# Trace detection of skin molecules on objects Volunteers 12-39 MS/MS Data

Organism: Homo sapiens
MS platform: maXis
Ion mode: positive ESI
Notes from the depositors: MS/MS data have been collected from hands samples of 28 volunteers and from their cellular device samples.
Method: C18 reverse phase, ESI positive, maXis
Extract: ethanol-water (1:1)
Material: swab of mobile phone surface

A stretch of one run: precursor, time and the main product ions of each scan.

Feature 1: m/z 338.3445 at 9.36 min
95.0897 : 263
97.0642 : 256
114.0875 : 282
123.9656 : 276
149.1309 : 231
181.1923 : 218
259.2119 : 263
265.2498 : 308
321.3309 : 327
338.3405 : 1000

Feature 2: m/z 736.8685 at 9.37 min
226.9503 : 1000
229.0466 : 377
339.1783 : 356
362.9329 : 829
664.4772 : 370
679.1049 : 425
712.4745 : 377
717.8138 : 404
724.0557 : 384
735.1023 : 521

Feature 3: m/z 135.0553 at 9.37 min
81.7984 : 164
96.9606 : 91
115.5559 : 220
135.0535 : 1000

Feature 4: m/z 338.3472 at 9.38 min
135.1195 : 256
139.1059 : 263
149.1326 : 359
177.1625 : 263
191.1827 : 250
240.2256 : 244
265.2664 : 314
321.3149 : 269
323.2379 : 224
338.3438 : 1000

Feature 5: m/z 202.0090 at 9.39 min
135.0504 : 356
161.0939 : 426
178.9864 : 1000
180.9785 : 391
186.0429 : 365
190.9903 : 383
202.0124 : 356

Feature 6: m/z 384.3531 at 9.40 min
97.0645 : 261
97.1037 : 597
111.1209 : 267
165.1681 : 341
193.1955 : 347
212.2281 : 273
249.2317 : 403
273.1331 : 278
338.3391 : 1000
339.3479 : 540

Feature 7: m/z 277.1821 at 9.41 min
153.9538 : 486
164.0455 : 414
195.0018 : 500
219.0966 : 671
222.0233 : 586
254.0582 : 1000
275.1449 : 629

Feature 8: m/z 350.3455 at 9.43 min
90.9814 : 300
142.1218 : 357
152.1011 : 264
158.9655 : 529
237.0948 : 279
268.2608 : 364
307.1990 : 329
311.1327 : 271
348.3184 : 371
350.3451 : 1000

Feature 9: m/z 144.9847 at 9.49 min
103.9564 : 141
105.9525 : 41
108.9536 : 11
121.9665 : 595
122.9715 : 21
123.9656 : 83
131.9620 : 160
132.9607 : 10
133.9606 : 26
144.9835 : 1000

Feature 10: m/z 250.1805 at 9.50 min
221.9256 : 328
235.1275 : 456
250.1806 : 1000

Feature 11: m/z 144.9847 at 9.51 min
86.9174 : 17
103.9555 : 187
105.9538 : 41
106.9615 : 14
121.9662 : 783
122.9704 : 30
123.9644 : 88
131.9621 : 212
133.9610 : 25
144.9831 : 1000

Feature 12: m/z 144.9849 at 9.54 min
103.9546 : 142
105.9521 : 11
121.9665 : 527
122.9687 : 31
123.1389 : 9
123.9644 : 66
131.9618 : 236
132.9637 : 18
133.9603 : 21
144.9826 : 1000
